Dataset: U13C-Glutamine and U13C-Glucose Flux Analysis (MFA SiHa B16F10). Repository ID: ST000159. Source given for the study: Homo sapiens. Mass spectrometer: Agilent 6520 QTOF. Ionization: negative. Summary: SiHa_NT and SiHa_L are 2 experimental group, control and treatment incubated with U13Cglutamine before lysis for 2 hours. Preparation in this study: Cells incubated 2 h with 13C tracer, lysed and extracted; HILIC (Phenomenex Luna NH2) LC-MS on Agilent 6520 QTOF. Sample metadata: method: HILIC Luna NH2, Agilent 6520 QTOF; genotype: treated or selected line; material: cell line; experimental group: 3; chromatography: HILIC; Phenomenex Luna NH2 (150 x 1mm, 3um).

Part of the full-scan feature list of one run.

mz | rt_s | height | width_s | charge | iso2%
286.912 | 120 | 4.9e3 | 21 | - | -
186.973 | 134 | 6.3e3 | 31 | - | -
437.288 | 134 | 6.1e3 | 28 | 1 | -
416.307 | 134 | 5.7e3 | 15 | - | -
418.318 | 135 | 1.4e4 | 26 | 1 | -
415.311 | 136 | 1.9e4 | 26 | 1 | -
473.218 | 136 | 1.3e4 | 30 | 1 | -
439.305 | 136 | 6.0e3 | 27 | 1 | -
449.347 | 137 | 1.7e4 | 29 | 1 | -
389.323 | 137 | 1.2e4 | 25 | - | -
475.360 | 137 | 7.0e3 | 29 | 1 | -
445.186 | 138 | 2.3e4 | 30 | 1 | 7
281.248 | 138 | 1.7e4 | 21 | 1 | -
392.304 | 138 | 5.8e3 | 32 | - | -
59.015 | 139 | 2.1e4 | 37 | 1 | -
205.159 | 140 | 1.1e4 | 30 | 1 | -
223.042 | 151 | 1.2e4 | 5 | - | -
239.059 | 151 | 9.6e3 | 11 | 1 | 15
477.376 | 151 | 9.5e3 | 17 | 1 | 21
313.078 | 151 | 7.7e3 | 11 | 1 | -
165.041 | 151 | 7.5e3 | 13 | 1 | -
405.155 | 152 | 1.6e4 | 14 | 1 | 12
211.079 | 152 | 9.0e3 | 11 | - | -
233.154 | 153 | 5.1e3 | 10 | 1 | -
271.100 | 154 | 1.2e4 | 15 | 1 | -
552.331 | 156 | 1.5e4 | 15 | 1 | -
526.315 | 156 | 5.6e3 | 16 | 1 | -
435.251 | 156 | 4.8e3 | 17 | - | -
580.361 | 157 | 5.0e4 | 14 | 1 | -
996.010 | 157 | 1.4e4 | 29 | - | -
391.287 | 157 | 8.5e3 | 61 | - | -
540.346 | 157 | 5.2e3 | 15 | - | -
554.345 | 158 | 1.1e5 | 14 | 1 | -
582.375 | 158 | 9.2e4 | 14 | 1 | 19
556.334 | 158 | 2.0e4 | 16 | 1 | 21
508.340 | 158 | 8.4e3 | 16 | - | -
568.363 | 158 | 8.1e3 | 16 | - | -
566.361 | 158 | 5.6e3 | 16 | - | -
506.324 | 158 | 4.8e3 | 16 | 1 | -
480.309 | 159 | 1.1e4 | 17 | 1 | 8
356.103 | 159 | 8.0e3 | 13 | 1 | -
409.236 | 159 | 7.3e3 | 17 | 1 | -
437.269 | 159 | 5.8e3 | 14 | 1 | -
134.047 | 160 | 1.1e4 | 16 | 1 | -
541.336 | 160 | 5.6e3 | 19 | 1 | -
569.360 | 161 | 1.2e4 | 18 | 1 | 13
490.151 | 161 | 7.0e3 | 12 | 1 | 13
597.387 | 161 | 6.0e3 | 19 | - | -
388.155 | 162 | 2.3e4 | 16 | 1 | -
736.137 | 162 | 8.5e3 | 13 | 1 | 17
666.058 | 170 | 1.3e4 | 15 | 1 | 18
215.032 | 172 | 9.0e3 | 90 | - | -
289.051 | 173 | 1.0e4 | 125 | 1 | -
248.972 | 175 | 5.1e3 | 57 | - | -
223.049 | 176 | 1.6e4 | 64 | - | -
283.030 | 176 | 6.4e3 | 47 | - | -
367.027 | 176 | 5.4e3 | 47 | - | -
221.052 | 178 | 4.5e4 | 112 | - | -
421.226 | 179 | 1.9e4 | 16 | 1 | 9
733.546 | 179 | 4.9e3 | 18 | - | -
367.104 | 182 | 1.5e4 | 79 | - | -
759.562 | 183 | 6.4e3 | 15 | - | -
465.304 | 184 | 5.7e4 | 15 | 1 | 11
793.501 | 185 | 6.4e3 | 21 | 1 | -
309.174 | 185 | 4.7e3 | 15 | - | -
819.517 | 186 | 2.9e4 | 18 | 1 | -
293.178 | 186 | 9.8e3 | 14 | 1 | 9
462.298 | 187 | 1.5e4 | 17 | 1 | -
464.312 | 187 | 1.2e4 | 18 | - | -
743.487 | 187 | 9.6e3 | 22 | 1 | -
480.308 | 189 | 3.1e4 | 18 | 1 | 9
436.282 | 189 | 2.2e4 | 18 | 1 | -
717.470 | 189 | 7.9e3 | 26 | 1 | -
769.503 | 189 | 7.1e3 | 36 | - | -
478.293 | 190 | 4.4e4 | 19 | 1 | -
265.147 | 190 | 1.8e4 | 17 | 1 | 9
821.530 | 190 | 1.3e4 | 22 | 1 | -
339.199 | 191 | 9.1e3 | 17 | 1 | 9
452.277 | 192 | 1.8e4 | 19 | 1 | -
795.516 | 192 | 8.1e3 | 29 | 1 | -
450.263 | 192 | 6.7e3 | 16 | - | -
325.183 | 195 | 1.7e4 | 16 | 1 | 9
745.502 | 196 | 1.2e5 | 20 | 1 | -
771.517 | 197 | 6.3e4 | 19 | 1 | -
797.533 | 198 | 2.7e4 | 20 | 1 | -
311.168 | 198 | 1.3e4 | 16 | 1 | -
759.520 | 201 | 1.8e4 | 21 | 1 | -
736.512 | 201 | 1.2e4 | 24 | 1 | 35
785.540 | 206 | 4.6e3 | 23 | - | -
777.547 | 208 | 1.2e4 | 59 | - | -
751.526 | 208 | 1.1e4 | 52 | - | -
781.559 | 209 | 4.6e3 | 48 | 1 | 66
773.534 | 210 | 4.3e5 | 22 | 1 | 17
799.548 | 210 | 2.9e4 | 25 | - | -
762.536 | 210 | 2.1e4 | 31 | 1 | 30
209.084 | 210 | 1.4e4 | 17 | - | -
719.486 | 211 | 2.5e4 | 35 | 1 | -
778.548 | 211 | 5.3e3 | 62 | - | -
725.506 | 212 | 5.6e3 | 20 | 1 | 35
327.234 | 214 | 1.3e4 | 19 | - | -
